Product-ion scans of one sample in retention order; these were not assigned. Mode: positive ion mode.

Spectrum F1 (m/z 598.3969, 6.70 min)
# Mass;Abund
89.0254;3
95.0513;1
123.0723;1
133.0565;4
144.0513;2
166.0652;2
177.0857;2
210.0968;2
283.2509;1
310.3138;1
311.2978;1
312.2970;1
333.1775;1
377.2079;1
558.0204;1
595.2897;1
595.4351;1
596.5981;3
598.3978;100

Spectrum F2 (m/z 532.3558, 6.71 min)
# Mass;Abund
89.0243;2
133.0593;2
144.0505;1
162.8813;1
166.0653;1
177.0874;2
188.0805;1
221.1174;1
283.2552;1
363.1596;1
371.2420;1
377.1985;1
417.2455;1
421.2365;1
433.2504;1
437.2246;1
463.2396;1
481.2561;1
495.2899;1
525.2840;1
526.2923;1
529.3574;1
532.3560;100

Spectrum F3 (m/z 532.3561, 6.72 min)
# Mass;Abund
89.0236;2
133.0582;3
144.0491;2
162.8804;1
166.0667;1
177.0876;1
221.1198;1
282.2651;2
361.1817;1
363.1615;1
377.1768;1
377.2128;1
417.2504;1
433.2470;1
481.2656;1
495.2968;1
525.2883;1
529.4159;1
530.3272;1
532.3553;100

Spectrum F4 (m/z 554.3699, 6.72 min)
# Mass;Abund
87.0086;1
89.0250;2
109.0685;1
133.0564;4
134.0648;1
144.0490;2
166.0650;3
177.0903;3
183.1258;1
188.0779;1
200.1157;1
211.1233;2
223.0476;2
229.1374;5
230.1384;1
283.2499;1
298.2610;1
299.0541;1
324.2163;1
342.2279;1
355.0620;2
377.2061;1
421.2315;1
481.2561;1
551.5028;2
551.6273;4
552.5092;3
552.6233;1
554.3690;100

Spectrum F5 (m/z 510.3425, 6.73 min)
# Mass;Abund
89.0244;1
105.0369;2
122.0662;1
133.0566;2
144.0497;1
166.0672;1
177.0889;2
221.1208;1
256.2475;2
283.2507;2
333.1788;1
362.2421;1
481.2538;1
499.3543;1
507.3286;1
510.3419;100

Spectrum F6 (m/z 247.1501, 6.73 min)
# Mass;Abund
98.0269;5
107.0278;11
120.0518;12
124.0572;100
125.0570;6
148.0595;32
154.0478;11
165.0893;4
172.0881;2

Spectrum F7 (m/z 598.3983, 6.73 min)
# Mass;Abund
89.0258;2
133.0575;3
144.0506;2
166.0659;1
177.0884;2
188.0793;1
210.0972;1
232.1107;1
283.2462;1
299.2490;1
311.3036;2
312.3153;1
328.3387;1
349.1696;1
361.1821;1
377.2056;1
413.2589;1
417.2580;1
422.2340;1
475.3177;1
569.3158;1
595.2672;1
595.4425;1
595.6195;1
596.5901;3
598.3968;100

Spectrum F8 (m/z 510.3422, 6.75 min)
# Mass;Abund
89.0263;2
105.0362;1
122.0672;2
123.0911;2
133.0576;3
136.0493;1
166.0645;2
171.0365;3
177.0881;2
256.2474;8
257.2508;1
283.2504;4
284.2472;1
299.2443;3
425.8278;2
508.3612;1
510.3413;100

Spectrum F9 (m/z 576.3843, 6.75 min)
# Mass;Abund
83.0511;1
125.0677;1
133.0578;1
144.0518;3
155.1502;1
166.0654;1
177.0878;1
210.0997;1
221.1183;1
361.1825;1
377.2057;2
525.2845;1
573.4224;1
576.3830;100

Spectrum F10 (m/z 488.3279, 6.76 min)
# Mass;Abund
89.0248;3
177.0839;3
229.1373;3
263.1232;2
305.1175;2
361.1859;6
377.1853;2
417.2462;5
488.3279;100

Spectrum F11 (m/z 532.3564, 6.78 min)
# Mass;Abund
89.0233;1
133.0558;1
144.0489;2
162.8830;1
166.0643;2
177.0887;1
188.0817;1
197.1082;1
282.2600;1
305.1283;1
361.1849;3
362.1845;1
363.1663;1
364.1565;1
377.2001;2
417.2509;2
418.2534;1
421.2282;1
473.3114;1
474.3169;1
495.2953;5
496.2946;1
525.2801;1
526.2921;1
529.2821;1
529.4063;1
532.3555;100

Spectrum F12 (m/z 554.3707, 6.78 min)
# Mass;Abund
70.0266;2
95.0507;2
109.0682;2
133.0578;2
166.0670;4
183.1264;5
211.1226;6
212.1268;2
221.1172;2
223.0476;2
229.1362;12
230.1365;3
244.1110;2
263.1267;2
298.2635;3
299.0462;3
324.2127;3
326.1953;8
355.0615;3
511.2873;2
525.2878;2
551.5011;5
551.6240;11
552.3764;2
552.5044;5
552.6318;2
554.3688;100

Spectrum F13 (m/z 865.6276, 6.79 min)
# Mass;Abund
133.0596;1
299.2455;1
565.5225;2
862.4871;2
862.5529;1
862.9825;1
863.5607;1
865.6260;100

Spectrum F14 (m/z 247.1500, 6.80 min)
# Mass;Abund
83.0246;4
98.0272;2
107.0288;9
120.0512;12
124.0576;100
125.0605;6
148.0606;19
154.0481;10
165.0896;8
172.0865;3
189.0932;3
245.1093;2

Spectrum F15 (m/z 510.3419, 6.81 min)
# Mass;Abund
133.0576;4
171.0376;4
256.2482;22
283.2519;10
285.2316;6
481.8163;4
495.4374;4
507.3328;6
510.3419;100

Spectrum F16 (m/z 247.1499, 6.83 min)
# Mass;Abund
83.0248;4
98.0267;5
103.0219;3
107.0274;5
120.0504;9
124.0573;100
125.0608;3
148.0610;21
149.0580;3
154.0483;11
165.0885;9

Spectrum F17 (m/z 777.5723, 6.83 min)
# Mass;Abund
133.0558;1
184.0490;1
194.9824;2
265.2355;2
355.0613;2
437.1830;1
603.5364;7
604.5405;4
777.5743;100

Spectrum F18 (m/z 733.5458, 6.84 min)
# Mass;Abund
194.9815;2
537.4879;1
559.4310;1
565.5140;1
730.4727;1
731.3573;1
731.5303;1
733.5469;100

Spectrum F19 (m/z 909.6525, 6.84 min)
# Mass;Abund
360.3171;3
909.6561;100

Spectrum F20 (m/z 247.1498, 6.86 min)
# Mass;Abund
70.0287;2
83.0237;3
98.0284;5
103.0209;2
107.0283;2
120.0496;7
124.0573;100
125.0392;4
125.0576;3
148.0608;33
154.0481;14
165.0888;7
189.0926;3

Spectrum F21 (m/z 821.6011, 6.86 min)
# Mass;Abund
89.0259;2
523.4734;2
819.5677;1
821.5986;100

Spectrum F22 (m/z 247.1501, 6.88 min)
# Mass;Abund
65.9940;2
83.0233;5
98.0261;3
103.0222;3
107.0280;6
120.0496;11
121.0538;3
124.0575;100
125.0612;5
126.0472;2
148.0601;30
154.0466;8
165.0898;12
166.0919;2
189.0897;4

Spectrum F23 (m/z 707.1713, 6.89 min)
# Mass;Abund
73.0095;3
149.0198;4
167.0310;2
223.0438;14
224.0438;5
225.0418;7
227.0227;2
266.9839;2
282.0401;3
283.0338;4
284.9976;11
285.9962;5
286.9940;6
297.0674;2
299.0504;17
300.0479;7
301.0482;7
302.0489;4
341.0139;2
343.0045;4
355.0617;19
356.0597;16
357.0572;25
358.0588;7
359.0188;11
360.0200;7
361.0179;18
372.0927;5
373.0865;7
375.0670;4
429.0873;3
430.0782;2
431.0809;6
537.4851;3
705.4913;3
707.1700;100

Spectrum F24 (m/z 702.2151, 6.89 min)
# Mass;Abund
73.0076;7
149.0185;11
167.0319;8
207.0132;4
223.0449;41
224.0448;7
225.0241;19
226.0256;3
239.0796;6
266.9836;10
281.0375;11
282.0400;6
284.9951;31
285.9954;9
286.9940;8
297.0691;6
299.0489;51
300.0493;12
301.0456;5
303.0073;5
341.0058;12
342.0115;4
355.0598;100
356.0606;35
357.0574;15
358.0584;6
359.0199;39
360.0175;12
361.0146;10
371.0919;22
372.0947;9
373.0822;8
429.0822;21
430.0841;7
431.0814;9
445.1110;4

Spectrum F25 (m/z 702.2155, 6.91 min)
# Mass;Abund
73.0088;7
149.0183;7
167.0312;11
223.0461;36
224.0461;11
225.0255;21
226.0230;5
227.0147;3
266.9828;8
281.0371;14
284.9951;36
285.9952;7
286.9948;6
297.0696;8
299.0488;55
300.0482;16
301.0453;8
303.0090;4
341.0092;14
342.0086;4
342.9985;3
355.0603;100
356.0606;35
357.0584;18
358.0626;7
359.0190;45
360.0195;12
361.0153;11
371.0924;20
372.0947;8
373.0783;7
429.0830;17
430.0826;7
431.0821;4
445.1119;4
446.1168;4

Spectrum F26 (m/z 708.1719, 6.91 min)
# Mass;Abund
223.0423;7
224.0450;4
225.0405;9
226.0376;2
227.0210;4
268.9751;2
282.0342;2
283.0366;1
284.9983;4
285.9928;4
286.9959;3
287.9907;2
297.0687;3
298.0725;3
299.0485;7
300.0515;3
301.0451;9
302.0483;3
303.0486;2
341.0110;2
355.0620;8
356.0603;11
357.0580;12
358.0570;12
359.0580;4
360.0203;5
361.0133;7
362.0160;2
363.0211;3
372.0930;2
373.0896;4
430.0798;3
431.0794;5
432.0892;3
537.4874;5
708.1720;100

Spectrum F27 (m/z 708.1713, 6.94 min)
# Mass;Abund
73.0089;3
167.0337;3
208.0110;2
223.0439;10
224.0461;5
225.0405;9
227.0251;5
284.9977;3
285.9960;4
286.9948;3
287.9918;4
299.0442;5
300.0516;7
301.0497;10
302.0505;2
343.0074;3
355.0592;7
356.0608;14
357.0598;18
358.0586;9
359.0167;4
359.0586;2
360.0244;4
361.0133;10
362.0162;5
371.0908;4
374.1029;2
375.0822;3
431.0804;6
432.0797;3
495.2581;3
537.4927;5
663.4615;3
673.3423;2
708.1699;100

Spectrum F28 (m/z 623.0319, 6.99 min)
# Mass;Abund
125.9620;4
269.9219;4
287.9358;5
289.9291;7
290.9134;4
311.9341;4
331.9431;12
333.9384;4
351.9508;8
353.9456;6
373.9548;5
393.9630;22
395.9610;4
413.9700;15
415.9662;13
455.9831;20
457.9787;6
475.9891;26
477.9846;38
478.9852;4
540.0038;100
541.0071;9
558.0146;34
623.0323;93

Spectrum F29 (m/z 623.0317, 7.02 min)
# Mass;Abund
125.9621;4
269.9226;4
287.9353;5
289.9301;7
290.9145;5
291.9263;4
311.9360;4
329.9493;5
331.9440;14
333.9384;4
351.9503;8
353.9447;5
373.9571;4
393.9638;25
395.9604;5
413.9700;15
415.9659;15
455.9824;21
457.9779;7
475.9892;22
477.9861;39
478.9811;4
540.0040;100
541.0065;9
558.0145;33
623.0319;89

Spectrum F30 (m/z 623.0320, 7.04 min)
# Mass;Abund
125.9621;5
269.9224;4
287.9337;4
289.9299;7
290.9133;4
291.9260;4
311.9349;4
331.9437;11
333.9380;4
351.9507;9
373.9542;4
393.9630;25
413.9698;15
415.9660;15
455.9821;20
457.9790;6
475.9895;22
477.9856;39
540.0035;100
541.0054;9
558.0152;33
623.0317;95

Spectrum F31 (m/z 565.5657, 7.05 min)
# Mass;Abund
199.1229;2
281.2820;20
282.2652;96
283.2663;23
284.2786;6
299.2929;14
300.2993;3
309.3148;22
310.2986;100
311.3032;21
312.3126;3
327.3258;18
328.3293;5
565.5650;3

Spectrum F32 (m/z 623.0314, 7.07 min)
# Mass;Abund
125.9615;4
269.9220;5
287.9336;4
289.9298;8
290.9131;6
291.9247;4
331.9422;11
351.9514;10
353.9459;5
393.9621;22
413.9699;18
415.9658;17
455.9827;20
457.9796;7
475.9898;23
477.9846;38
540.0031;99
541.0056;10
558.0152;33
623.0314;100

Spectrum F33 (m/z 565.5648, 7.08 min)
# Mass;Abund
281.2803;16
282.2658;100
283.2674;18
284.2807;3
285.2773;1
299.2914;14
300.2957;4
309.3138;8
310.2245;2
310.2990;90
311.3014;27
312.3124;2
327.3256;18
328.3279;5
477.2034;1
565.5732;4

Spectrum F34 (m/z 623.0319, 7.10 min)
# Mass;Abund
125.9622;5
269.9213;4
289.9300;7
290.9137;5
291.9247;5
331.9429;13
333.9383;4
351.9507;8
352.9351;4
353.9436;5
373.9572;6
393.9633;25
395.9589;5
413.9694;15
415.9652;14
455.9816;20
457.9789;7
475.9895;23
477.9850;37
478.9843;4
540.0035;100
541.0060;10
558.0143;36
623.0318;90

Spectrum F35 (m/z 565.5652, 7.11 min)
# Mass;Abund
85.0654;1
95.0485;2
190.8782;2
233.1114;1
250.0904;1
281.2797;16
282.2644;100
283.2688;22
284.2788;5
299.2930;28
300.2949;7
309.3135;13
310.2979;97
311.3011;30
312.3052;5
327.3273;17
328.3270;7
565.5630;7

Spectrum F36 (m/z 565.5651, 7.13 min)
# Mass;Abund
233.1097;1
281.2812;17
282.2653;100
283.2672;18
284.2741;3
299.2931;21
300.2977;5
309.3136;17
310.2987;91
311.3016;22
312.3174;1
327.3256;21
328.3298;3
565.5663;5

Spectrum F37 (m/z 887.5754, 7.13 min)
# Mass;Abund
299.2398;2
300.2481;1
524.4739;1
631.3277;1
645.3482;9
646.3470;2
647.3554;1
659.3797;1
887.5753;100

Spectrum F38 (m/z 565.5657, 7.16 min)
# Mass;Abund
233.1100;1
281.2809;14
282.2655;99
283.2678;16
284.2763;2
299.2919;23
300.2954;6
301.3004;1
309.3149;15
310.2989;100
311.3019;22
312.3077;5
327.3247;16
328.3326;5
547.5488;1
565.5652;6

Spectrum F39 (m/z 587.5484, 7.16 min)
# Mass;Abund
531.2372;1
558.0123;12
559.0221;2
585.4471;2
587.5462;100

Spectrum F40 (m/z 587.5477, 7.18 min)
# Mass;Abund
310.3037;1
393.9600;2
475.1886;1
475.9865;1
531.2424;2
558.0208;7
585.4471;1
585.4775;1
586.0432;3
587.5475;100

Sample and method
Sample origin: Staphylococcus sp.
Acquired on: impact HD
Extract: SPE HLB, 100% MeOH elution
Material: culture extract of skin isolate
Setting: human skin isolate
Medium: TSB
Title: Human Skin Microbiome Isolates
Keywords: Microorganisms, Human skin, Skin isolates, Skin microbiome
